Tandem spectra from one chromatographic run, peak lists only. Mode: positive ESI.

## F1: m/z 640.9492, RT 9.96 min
intense (> 30 %) at m/z 640.9475.
moderate (5–30 %) at m/z 173.1521.
faint (≤ 5 %) at m/z 639.4278 283.2656 115.1142 117.0891 174.1613 185.1317 203.0581 371.2416 429.2797 132.9861 445.3119 487.3219 164.9222.

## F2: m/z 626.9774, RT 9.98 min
intense (> 30 %) at m/z 624.0350.
moderate (5–30 %) at m/z 173.1559 623.0322 625.0361 542.0115 115.1113 371.2375.
faint (≤ 5 %) at m/z 541.0048 623.9435 117.0907 560.0236 540.0045 625.4417 231.1959 415.9788 478.9969 203.0554 387.2700 487.3279.

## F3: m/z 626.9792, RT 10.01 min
intense (> 30 %) at m/z 624.0346.
moderate (5–30 %) at m/z 623.0315 625.0402 173.1544.
faint (≤ 5 %) at m/z 542.0049 477.9962 541.0029 540.0069 457.9791 479.9994 393.9654 233.1763 117.0920 560.0194 622.0396 115.1088.

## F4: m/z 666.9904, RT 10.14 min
intense (> 30 %) at m/z 173.1522 115.1121 622.0331.
moderate (5–30 %) at m/z 185.1339 231.1942 117.0904 174.1547 255.1561 233.1733 175.1331.

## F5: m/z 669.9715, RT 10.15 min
intense (> 30 %) at m/z 669.9719.
moderate (5–30 %) at m/z 173.1534.
faint (≤ 5 %) at m/z 668.4568 117.0910 115.1119 622.0294.

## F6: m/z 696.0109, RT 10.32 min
intense (> 30 %) at m/z 203.0529 173.1567 205.0690 365.0993 115.1132.

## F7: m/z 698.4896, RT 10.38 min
intense (> 30 %) at m/z 698.4881.
moderate (5–30 %) at m/z 173.1539 115.1108 203.0511.
faint (≤ 5 %) at m/z 185.1332 231.2000.

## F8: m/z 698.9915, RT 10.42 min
intense (> 30 %) at m/z 698.9930.
moderate (5–30 %) at m/z 203.0535 173.1523 205.0621.
faint (≤ 5 %) at m/z 115.1116.

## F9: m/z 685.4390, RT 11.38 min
intense (> 30 %) at m/z 685.4394.
moderate (5–30 %) at m/z 135.0009 179.0275 132.9859.
faint (≤ 5 %) at m/z 297.0102.

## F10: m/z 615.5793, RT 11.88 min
intense (> 30 %) at m/z 615.5809.
moderate (5–30 %) at m/z 132.9870 135.0027.
faint (≤ 5 %) at m/z 184.9810 346.9699 207.0246.

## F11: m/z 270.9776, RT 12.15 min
intense (> 30 %) at m/z 135.0024 230.1400.
moderate (5–30 %) at m/z 132.9868 158.1914 231.1390 148.0867 213.1093 215.1292 231.1206.
faint (≤ 5 %) at m/z 269.1425.

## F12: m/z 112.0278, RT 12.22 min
intense (> 30 %) at m/z 59.9322 97.0096 106.0159 101.9493 57.9372 99.9492 98.0060 89.0027 102.9555 103.9426 88.0048 56.9693 107.0145.
moderate (5–30 %) at m/z 93.9558 72.9394 93.0217 84.0174 104.9480 90.9481.

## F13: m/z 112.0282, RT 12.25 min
intense (> 30 %) at m/z 93.0203 97.0100 57.9382 56.9683 90.9479 72.9388 59.9330 106.0143 102.9550 84.0154 99.9480 107.0097 82.9808.
moderate (5–30 %) at m/z 74.9392 104.9493 88.0060 92.9474 100.9439.

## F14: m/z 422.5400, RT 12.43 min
intense (> 30 %) at m/z 149.0115 131.0010 167.0223.
moderate (5–30 %) at m/z 265.9166 247.9073 215.8990 98.9765 151.0086 290.9216 393.9722 112.9908 253.8781 415.9715 292.9337 164.9861 278.9203 267.9073 282.9231 270.9181 252.9134 256.9107 287.9473 224.8905 289.9149 394.9634.

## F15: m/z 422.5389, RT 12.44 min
intense (> 30 %) at m/z 131.0004 149.0116 167.0234.
moderate (5–30 %) at m/z 393.9666 98.9763 251.8979 247.9042 197.8891 112.9912 215.9029 100.9911 413.9746 371.9658 289.9401 395.9683 185.0360 265.9093 164.9845 331.9512 415.9694 148.9791 226.8954 245.9105 169.0229 217.8906 56.9654 290.9250 207.9149.

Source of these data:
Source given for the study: food metagenome
Instrument: maXis
Sample: time: day 18 of fermentation; extract: methanol; latitude and longitude as deposited: 33.07 N, 116.59 W; material: supernatant from fermenting juice; strain: apple variety Ribston Pippen; method: C18 reverse phase, positive ESI, maXis Impact HD
Dataset: GFOP - Food - Plate1-26;28
Repository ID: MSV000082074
